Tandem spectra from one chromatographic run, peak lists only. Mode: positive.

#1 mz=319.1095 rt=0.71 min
271.119 : 32
272.124 : 7
277.099 : 3
319.110 : 100

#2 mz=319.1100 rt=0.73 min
257.133 : 2
261.068 : 3
271.119 : 32
272.121 : 5
319.110 : 100

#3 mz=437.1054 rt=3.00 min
108.043 : 20
124.088 : 12
156.009 : 23
186.034 : 6
204.042 : 35
213.113 : 6
279.089 : 50
280.092 : 6
298.061 : 13
307.069 : 9
317.035 : 14
335.050 : 26
353.058 : 30
354.061 : 6
371.068 : 100
372.073 : 14
373.065 : 8
392.153 : 9

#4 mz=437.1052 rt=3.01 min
108.045 : 9
124.085 : 29
156.011 : 40
186.032 : 16
204.042 : 44
205.041 : 7
213.112 : 7
279.090 : 55
280.092 : 8
298.060 : 10
307.068 : 9
317.038 : 10
335.048 : 39
353.058 : 27
354.058 : 7
371.066 : 100
372.072 : 17
392.148 : 8

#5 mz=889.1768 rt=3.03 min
279.088 : 11
301.070 : 13
391.119 : 6
408.124 : 5
409.130 : 8
472.080 : 8
474.099 : 7
491.104 : 7
609.099 : 6
611.094 : 100
612.095 : 37
613.091 : 22
614.096 : 6
629.101 : 11
630.109 : 6

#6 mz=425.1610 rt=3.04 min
108.043 : 3
124.086 : 5
156.009 : 4
204.042 : 7
239.127 : 3
271.120 : 69
272.124 : 12
361.202 : 26
362.207 : 7
425.163 : 100

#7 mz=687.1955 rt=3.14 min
185.040 : 17
247.055 : 10
279.089 : 8
301.071 : 60
302.075 : 10
409.110 : 100
410.115 : 18

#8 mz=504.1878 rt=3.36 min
226.104 : 11
301.071 : 100
302.074 : 14

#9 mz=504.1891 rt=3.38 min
226.022 : 5
226.104 : 12
301.071 : 100
302.075 : 21
303.065 : 7

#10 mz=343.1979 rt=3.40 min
101.022 : 7
102.091 : 7
123.115 : 15
145.048 : 32
162.076 : 5
202.106 : 100
203.109 : 9
243.147 : 11
324.215 : 5

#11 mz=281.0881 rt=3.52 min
92.049 : 17
95.059 : 5
108.043 : 59
109.047 : 4
122.070 : 8
124.085 : 100
125.088 : 7
156.010 : 50
186.032 : 16
204.042 : 56
205.045 : 4
213.112 : 19
279.088 : 11

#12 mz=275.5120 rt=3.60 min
92.049 : 15
95.058 : 4
108.043 : 60
110.058 : 6
122.069 : 10
123.079 : 5
124.085 : 100
145.049 : 6
156.010 : 50
186.031 : 15
202.109 : 8
204.042 : 55
213.112 : 26

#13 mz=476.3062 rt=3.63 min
108.043 : 8
120.079 : 44
123.077 : 12
156.010 : 39
166.085 : 14
192.100 : 56
193.103 : 5
238.105 : 36
239.109 : 4
260.112 : 12
303.077 : 100
304.081 : 42
305.078 : 9
321.111 : 15
459.090 : 45
460.092 : 13
461.089 : 6

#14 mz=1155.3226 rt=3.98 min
287.054 : 100
288.057 : 15
449.107 : 20
450.110 : 4
993.269 : 13
994.271 : 6
1155.323 : 8

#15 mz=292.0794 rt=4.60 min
90.033 : 7
95.059 : 20
96.067 : 31
108.043 : 24
122.069 : 7
123.078 : 100
124.085 : 55
125.070 : 8
146.034 : 16
156.009 : 11
181.989 : 22
186.031 : 10
204.042 : 35
213.111 : 39
214.118 : 15
239.091 : 37
240.097 : 13
242.066 : 17

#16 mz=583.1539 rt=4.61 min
124.085 : 41
156.009 : 13
204.042 : 19
211.093 : 11
213.111 : 16
239.091 : 58
240.093 : 11
241.104 : 9
305.069 : 100
306.072 : 16
332.149 : 44
396.112 : 30
397.117 : 9
398.125 : 11
412.106 : 58
413.111 : 14
460.075 : 23
583.154 : 70

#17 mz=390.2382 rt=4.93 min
114.065 : 51
125.089 : 7
137.057 : 17
188.026 : 7
198.101 : 100
199.104 : 93
200.111 : 40
201.120 : 22
206.037 : 24
214.096 : 60
215.099 : 67
216.101 : 16
217.103 : 7
264.071 : 8
265.066 : 7
320.172 : 9
387.148 : 9
388.142 : 20

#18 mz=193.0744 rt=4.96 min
82.065 : 10
95.059 : 95
96.067 : 100
106.051 : 7
123.078 : 89
124.081 : 9
125.067 : 5
134.068 : 5
140.056 : 5
156.067 : 6
157.071 : 8
158.069 : 12
171.091 : 5
172.089 : 5
181.076 : 7
182.068 : 6
183.077 : 23
184.085 : 16

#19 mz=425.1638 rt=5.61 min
123.078 : 21
124.086 : 66
148.023 : 20
186.032 : 20
195.102 : 53
196.110 : 65
204.042 : 69
224.105 : 90
225.108 : 17
239.129 : 31
240.135 : 23
242.115 : 18
254.116 : 50
255.087 : 35
270.111 : 100
278.082 : 74
310.054 : 28
425.164 : 34

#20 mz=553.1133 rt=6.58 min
124.085 : 30
137.059 : 16
176.142 : 90
192.137 : 43
193.085 : 12
193.141 : 7
204.042 : 37
212.081 : 14
240.104 : 73
297.206 : 15
298.141 : 20
310.176 : 7
361.168 : 100
362.172 : 14
368.221 : 12
384.215 : 10
432.185 : 8
553.112 : 42

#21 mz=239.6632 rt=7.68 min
129.056 : 12
135.056 : 7
137.072 : 9
143.072 : 21
151.086 : 13
157.088 : 8
165.102 : 16
167.072 : 19
174.078 : 18
175.084 : 9
181.087 : 23
182.089 : 18
189.096 : 22
190.102 : 9
196.103 : 30
203.111 : 18
204.118 : 93
218.133 : 100

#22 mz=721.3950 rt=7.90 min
184.072 : 5
187.073 : 13
195.062 : 6
213.050 : 4
231.064 : 100
232.067 : 18
277.252 : 17
353.140 : 4
381.135 : 8
399.142 : 8
400.147 : 5

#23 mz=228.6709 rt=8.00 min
111.058 : 9
132.079 : 14
139.088 : 6
140.097 : 14
149.072 : 10
154.112 : 36
156.078 : 7
157.079 : 5
163.084 : 10
171.095 : 79
178.104 : 9
179.111 : 10
185.112 : 56
187.094 : 7
192.118 : 7
193.126 : 100
207.089 : 6
207.142 : 90

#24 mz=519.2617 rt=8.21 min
251.041 : 5
307.104 : 5
363.163 : 11
519.260 : 100

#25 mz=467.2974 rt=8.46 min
140.067 : 6
184.950 : 13
186.945 : 7
227.088 : 41
241.214 : 44
242.218 : 11
267.118 : 6
409.253 : 7
467.297 : 100

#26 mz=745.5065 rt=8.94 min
184.072 : 11
185.077 : 3
309.284 : 2
310.286 : 2
603.532 : 7
604.537 : 2
605.555 : 8
606.553 : 3
745.509 : 100

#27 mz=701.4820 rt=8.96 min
184.072 : 6
701.481 : 100

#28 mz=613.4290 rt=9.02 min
613.429 : 100

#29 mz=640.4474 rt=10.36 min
311.293 : 5
640.444 : 100

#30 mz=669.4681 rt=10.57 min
573.491 : 5
669.467 : 100

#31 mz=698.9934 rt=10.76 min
698.486 : 100
698.989 : 76
699.487 : 38

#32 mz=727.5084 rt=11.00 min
685.440 : 15
686.439 : 8
727.508 : 100

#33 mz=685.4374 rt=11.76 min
685.437 : 100

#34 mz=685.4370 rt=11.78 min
685.437 : 100

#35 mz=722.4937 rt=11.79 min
495.267 : 15
496.268 : 4
551.329 : 15
552.334 : 7
607.392 : 15
608.394 : 6
663.456 : 11
664.460 : 5
685.437 : 100
686.440 : 29

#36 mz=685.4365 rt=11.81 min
685.437 : 100

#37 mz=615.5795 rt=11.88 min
615.580 : 100

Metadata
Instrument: maXis
Method: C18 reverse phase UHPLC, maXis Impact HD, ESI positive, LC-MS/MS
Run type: blank
Data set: GFOP - Food - Italy - Italy plate1
Tags: food, Italy
MassIVE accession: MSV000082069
